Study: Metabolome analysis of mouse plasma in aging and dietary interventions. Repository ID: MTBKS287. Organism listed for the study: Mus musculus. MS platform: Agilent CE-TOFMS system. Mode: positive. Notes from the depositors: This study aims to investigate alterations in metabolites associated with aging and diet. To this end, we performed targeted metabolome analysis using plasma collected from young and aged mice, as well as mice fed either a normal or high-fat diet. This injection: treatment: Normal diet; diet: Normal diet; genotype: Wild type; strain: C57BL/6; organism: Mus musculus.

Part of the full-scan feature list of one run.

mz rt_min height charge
66.870 23.92 3.4e3 -
65.892 23.95 1.1e4 -
66.296 23.95 6.8e3 -
87.081 23.95 2.6e3 -
67.323 23.96 2.7e3 -
97.171 23.97 6.3e3 -
66.917 23.99 3.2e3 -
66.230 24.01 8.1e3 -
153.031 24.02 7.0e3 -
66.418 24.02 5.9e3 -
67.304 24.04 2.7e3 -
68.018 24.06 4.0e3 -
297.245 24.06 2.7e3 -
66.286 24.08 7.4e3 -
66.775 24.08 3.9e3 -
67.332 24.08 2.6e3 -
83.149 24.08 2.5e3 -
66.437 24.09 6.0e3 -
55.037 24.11 1.1e4 -
93.053 24.15 2.9e3 -
116.996 24.17 5.9e3 -
66.371 24.18 6.3e3 -
66.752 24.20 4.2e3 -
107.069 24.22 3.7e3 -
66.483 24.24 5.3e3 -
67.318 24.24 2.6e3 -
65.874 24.29 1.1e4 -
68.022 24.29 3.9e3 -
93.050 24.29 3.0e3 -
87.080 24.29 2.6e3 -
66.389 24.30 6.0e3 -
66.992 24.30 3.2e3 -
487.367 24.30 3.0e3 -
97.171 24.31 5.4e3 -
297.245 24.35 2.8e3 -
116.991 24.36 6.8e3 -
135.027 24.36 3.4e3 -
165.014 24.36 2.7e3 -
182.033 24.38 3.3e3 -
129.029 24.40 4.6e3 -
68.019 24.40 4.0e3 -
153.031 24.41 7.0e3 -
66.342 24.42 6.8e3 -
64.018 24.44 3.4e3 -
66.493 24.45 5.1e3 -
67.156 24.45 4.2e3 -
66.028 24.48 8.6e3 -
66.277 24.49 7.2e3 -
153.035 24.49 6.9e3 -
162.990 24.49 4.9e3 -
67.238 24.54 2.8e3 -
65.818 24.55 1.3e4 -
66.253 24.55 8.2e3 -
425.219 24.55 7.1e3 -
67.030 24.56 3.4e3 -
457.353 24.58 3.1e3 -
297.245 24.58 2.7e3 -
65.921 24.59 9.7e3 -
65.963 24.64 9.3e3 -
66.700 24.64 4.2e3 -
116.996 24.65 5.9e3 -
135.027 24.65 3.2e3 -
182.038 24.66 2.9e3 -
66.277 24.67 7.5e3 -
66.357 24.67 6.3e3 -
66.643 24.67 4.3e3 -
297.239 24.67 2.8e3 -
66.314 24.69 6.8e3 -
66.813 24.71 3.7e3 -
67.021 24.72 3.2e3 -
64.985 24.72 2.7e3 -
116.986 24.74 4.9e3 -
66.028 24.75 8.8e3 -
297.239 24.76 2.6e3 1
66.253 24.77 7.6e3 -
67.313 24.77 2.6e3 -
84.962 24.79 3.3e3 -
153.035 24.80 6.4e3 -
162.991 24.80 5.0e3 -
93.049 24.82 3.6e3 -
297.245 24.82 2.6e3 -
135.023 24.84 3.1e3 -
425.219 24.85 6.6e3 -
107.072 24.85 4.0e3 -
67.026 24.86 3.3e3 -
66.964 24.86 3.1e3 -
64.980 24.86 2.6e3 -
66.935 24.87 3.2e3 -
66.160 24.88 1.3e4 -
116.996 24.88 5.6e3 -
182.033 24.88 3.3e3 -
153.031 24.89 6.9e3 -
425.212 24.89 6.6e3 -
67.247 24.90 2.9e3 -
55.037 24.91 1.0e4 -
153.035 24.92 6.4e3 -
87.080 24.92 2.8e3 -
162.991 24.94 4.8e3 -
83.149 24.95 2.6e3 -
297.245 24.95 2.6e3 -
66.408 24.96 5.8e3 -
93.052 25.01 3.0e3 -
66.625 25.02 4.6e3 -
107.072 25.05 3.6e3 -
67.299 25.05 2.6e3 -
135.023 25.06 3.0e3 -
69.000 25.07 5.1e3 -
64.980 25.10 2.9e3 -
135.027 25.11 3.1e3 -
66.483 25.15 5.3e3 -
162.995 25.16 3.7e3 -
67.313 25.17 2.7e3 -
182.038 25.17 2.7e3 -
66.573 25.18 4.7e3 -
66.808 25.18 3.6e3 -
66.992 25.18 3.2e3 -
182.032 25.18 2.9e3 -
165.014 25.18 2.6e3 -
83.149 25.18 2.6e3 -
66.230 25.20 8.0e3 -
93.019 25.21 7.8e3 -
183.215 25.21 2.5e3 -
425.213 25.22 6.4e3 -
67.238 25.22 2.7e3 -
66.371 25.24 6.5e3 -
64.980 25.24 2.6e3 -
65.939 25.27 9.6e3 -
425.219 25.29 6.7e3 -
107.069 25.29 3.8e3 -
93.052 25.30 2.9e3 -
182.033 25.30 2.9e3 -
116.996 25.31 6.7e3 -
165.063 25.31 6.0e3 -
162.991 25.31 5.9e3 -
135.027 25.31 3.6e3 -
64.998 25.31 2.6e3 -
153.031 25.32 7.2e3 -
203.078 25.34 2.7e3 -
66.832 25.36 3.5e3 -
66.530 25.37 5.0e3 -
67.294 25.37 2.6e3 -
129.033 25.38 5.8e3 -
68.020 25.38 4.3e3 -
125.039 25.38 3.4e3 -
68.998 25.40 5.8e3 -
67.209 25.41 3.4e3 -
64.018 25.41 3.2e3 -
67.185 25.42 3.4e3 -
55.037 25.46 1.0e4 -
425.219 25.51 6.7e3 -
297.239 25.52 2.8e3 -
135.023 25.55 2.9e3 -
153.035 25.56 6.5e3 -
162.995 25.57 4.1e3 -
97.211 25.57 2.6e3 -
93.049 25.60 3.2e3 -
66.230 25.66 7.9e3 -
116.996 25.67 5.1e3 -
97.203 25.69 4.0e3 -
83.149 25.70 2.6e3 -
93.052 25.71 3.2e3 -
65.897 25.72 1.0e4 -
66.230 25.74 8.0e3 -
66.644 25.74 4.4e3 -
425.213 25.75 6.3e3 -
66.380 25.76 6.0e3 -
297.239 25.77 2.9e3 -
67.351 25.77 2.8e3 -
66.333 25.81 6.6e3 -
67.021 25.82 3.1e3 -
68.023 25.84 4.4e3 -
83.149 25.85 2.6e3 -
65.996 25.86 9.1e3 -
153.031 25.86 7.2e3 -
66.423 25.86 5.8e3 -
135.023 25.86 3.1e3 -
297.239 25.88 2.6e3 -
425.219 25.89 6.6e3 -
182.033 25.92 3.4e3 -
66.024 25.97 8.8e3 -
66.691 25.98 4.2e3 -
66.029 25.99 8.9e3 -
183.211 26.01 2.6e3 -
68.019 26.05 4.1e3 -
64.017 26.07 3.1e3 -
66.188 26.08 1.2e4 -
457.353 26.09 3.2e3 -
67.138 26.11 4.4e3 -
87.080 26.11 3.0e3 -
425.212 26.12 6.3e3 -
66.634 26.15 4.4e3 -
93.053 26.15 3.1e3 -
66.531 26.16 5.0e3 -
182.038 26.16 2.9e3 -
68.015 26.19 3.8e3 -
65.790 26.20 1.3e4 -
55.037 26.22 1.1e4 -
97.171 26.24 6.6e3 -
97.216 26.24 4.4e3 -
66.747 26.24 4.0e3 -
67.228 26.24 3.0e3 -
83.149 26.24 2.8e3 -
66.296 26.25 7.3e3 -
116.996 26.27 5.1e3 -
66.615 26.27 4.6e3 -
164.984 26.28 2.6e3 -
66.531 26.29 4.9e3 -
66.559 26.29 4.8e3 -
153.035 26.32 6.1e3 -
66.992 26.32 3.1e3 -
165.059 26.35 5.7e3 -
55.037 26.39 1.1e4 -
66.172 26.44 1.3e4 -
425.220 26.44 6.9e3 -
297.239 26.44 2.8e3 -
425.213 26.46 6.3e3 -
97.170 26.46 5.4e3 -
87.042 26.46 4.1e3 -
66.926 26.46 3.2e3 -
66.160 26.48 1.3e4 -
66.024 26.49 8.8e3 -
65.883 26.50 1.0e4 -
66.625 26.50 4.8e3 -
66.775 26.50 4.0e3 -
135.023 26.50 2.9e3 -
425.219 26.51 7.1e3 -
297.245 26.51 2.7e3 -
385.291 26.52 2.8e3 -
116.996 26.54 5.5e3 -
107.069 26.55 3.7e3 -
67.247 26.55 2.9e3 -
66.936 26.56 3.3e3 -
83.149 26.57 2.6e3 -
153.031 26.58 7.0e3 -
425.213 26.59 6.6e3 -
68.019 26.59 4.2e3 -
93.049 26.59 3.0e3 -
64.980 26.61 2.7e3 -
66.653 26.64 4.4e3 -
66.597 26.66 4.7e3 -
97.171 26.67 4.0e3 -
87.080 26.67 2.9e3 -
165.014 26.67 2.6e3 -
66.488 26.68 5.4e3 -
67.162 26.70 4.1e3 -
107.073 26.71 3.8e3 -
68.072 26.71 2.6e3 -
153.031 26.75 6.9e3 -
67.209 26.76 3.3e3 -
93.049 26.78 3.2e3 -
135.027 26.80 3.2e3 -
164.984 26.80 2.8e3 -
66.230 26.82 9.7e3 -
93.052 26.82 3.0e3 -
162.995 26.84 3.8e3 -
182.033 26.85 3.6e3 -
66.804 26.88 3.8e3 -
84.962 26.88 3.3e3 -
165.063 26.89 6.0e3 -
162.990 26.89 5.7e3 -
64.980 26.89 2.8e3 -
153.035 26.90 7.0e3 -
68.017 26.91 4.2e3 -
182.038 26.92 2.6e3 -
97.211 26.92 2.6e3 -
65.921 26.94 1.0e4 -
66.531 26.94 5.1e3 -
67.247 26.94 2.8e3 -
64.018 26.95 3.5e3 -
425.219 26.97 7.4e3 -
443.335 26.97 4.9e3 -
97.170 26.99 3.9e3 -
107.069 27.01 3.8e3 -
55.037 27.02 1.1e4 -
66.841 27.04 3.7e3 -
67.166 27.06 3.4e3 -
66.160 27.09 1.3e4 -
66.521 27.09 5.2e3 -
107.072 27.10 3.9e3 -
153.035 27.11 6.4e3 -
67.204 27.15 3.4e3 -
297.245 27.15 2.6e3 -
116.996 27.17 5.9e3 -
135.023 27.17 3.3e3 -
93.052 27.17 2.8e3 -
152.047 27.18 2.8e3 -
67.309 27.22 2.6e3 -
87.082 27.24 2.7e3 -
93.049 27.26 3.0e3 -
107.072 27.28 3.3e3 -
67.342 27.28 2.6e3 -
297.238 27.31 3.0e3 -
68.076 27.31 2.8e3 -
66.799 27.32 3.7e3 -
66.024 27.34 9.2e3 -
153.031 27.36 6.7e3 -
66.160 27.39 1.3e4 -
66.592 27.40 4.8e3 -
116.986 27.41 4.8e3 -
297.239 27.44 2.9e3 -
87.079 27.44 2.9e3 -
83.149 27.44 2.6e3 -
55.037 27.45 1.0e4 -
135.027 27.45 3.1e3 -
165.014 27.45 2.6e3 -
385.291 27.49 2.8e3 -
182.033 27.50 3.2e3 -
66.624 27.51 4.5e3 -
67.030 27.51 3.3e3 -
66.973 27.52 3.2e3 -
65.836 27.56 1.2e4 -
65.776 27.58 1.3e4 -
68.023 27.58 4.1e3 -
64.018 27.60 3.6e3 -
135.027 27.60 3.4e3 -
165.014 27.60 2.6e3 -
153.031 27.61 7.2e3 -
84.962 27.61 3.4e3 -
135.023 27.61 3.4e3 -
93.052 27.61 2.8e3 -
153.035 27.62 6.8e3 -
162.990 27.62 4.7e3 -
182.038 27.62 2.9e3 -
297.239 27.64 2.8e3 -
107.069 27.65 4.0e3 -
67.002 27.65 3.3e3 -
66.182 27.66 1.3e4 -
425.213 27.68 6.5e3 -
66.230 27.71 8.6e3 -
97.203 27.71 3.5e3 -
83.149 27.71 2.9e3 -
68.067 27.71 2.7e3 -
67.171 27.75 3.7e3 -
84.077 27.76 2.8e3 -
297.245 27.79 2.7e3 -
107.069 27.81 3.6e3 -
55.037 27.86 1.1e4 -
66.648 27.86 4.5e3 -
107.072 27.87 4.0e3 -
66.493 27.89 5.4e3 -
297.238 27.89 2.8e3 -
182.033 27.91 3.2e3 -
65.809 27.92 1.2e4 -
66.231 27.92 8.7e3 -
66.550 27.92 5.0e3 -
162.991 27.94 5.0e3 -
67.025 27.94 3.3e3 -
135.023 27.94 3.1e3 -
66.422 27.95 5.9e3 -
179.028 27.95 3.2e3 -
64.980 27.95 2.7e3 -
134.039 27.95 2.6e3 -
153.031 27.99 7.0e3 -
116.996 28.00 6.2e3 -
68.017 28.00 4.7e3 -
66.983 28.02 3.3e3 -
457.353 28.05 2.9e3 -
135.027 28.07 3.2e3 -
68.021 28.08 4.0e3 -
93.050 28.08 3.2e3 -
413.323 28.09 3.9e3 -
135.023 28.10 2.9e3 -
425.220 28.11 6.7e3 1
68.017 28.12 4.6e3 -
66.974 28.12 3.2e3 -
67.304 28.15 2.7e3 -
162.995 28.17 3.8e3 -
66.483 28.19 5.6e3 -
66.314 28.20 6.8e3 -
377.330 28.20 3.0e3 -
425.220 28.21 6.8e3 -
267.228 28.24 2.6e3 -
311.260 28.26 4.4e3 -
153.035 28.27 6.2e3 -
67.026 28.27 3.3e3 -
153.031 28.29 6.7e3 -
66.662 28.29 4.2e3 -
165.014 28.29 2.7e3 -
67.276 28.30 2.7e3 -
66.813 28.32 3.8e3 -
87.080 28.32 2.8e3 -
97.202 28.32 2.6e3 -
83.149 28.34 2.6e3 -
67.242 28.35 2.8e3 -
107.072 28.36 3.7e3 -
297.239 28.36 2.9e3 -
425.213 28.37 6.7e3 -
116.996 28.37 5.0e3 -
107.069 28.37 4.0e3 -
68.016 28.38 3.9e3 -
64.017 28.38 2.9e3 -
66.700 28.39 4.0e3 -
355.281 28.42 6.4e3 -
152.130 28.42 3.5e3 -
66.888 28.47 3.4e3 -
69.056 28.48 8.3e3 -
66.029 28.49 8.5e3 -
153.031 28.50 7.1e3 -
66.315 28.50 6.8e3 -
66.601 28.50 4.6e3 -
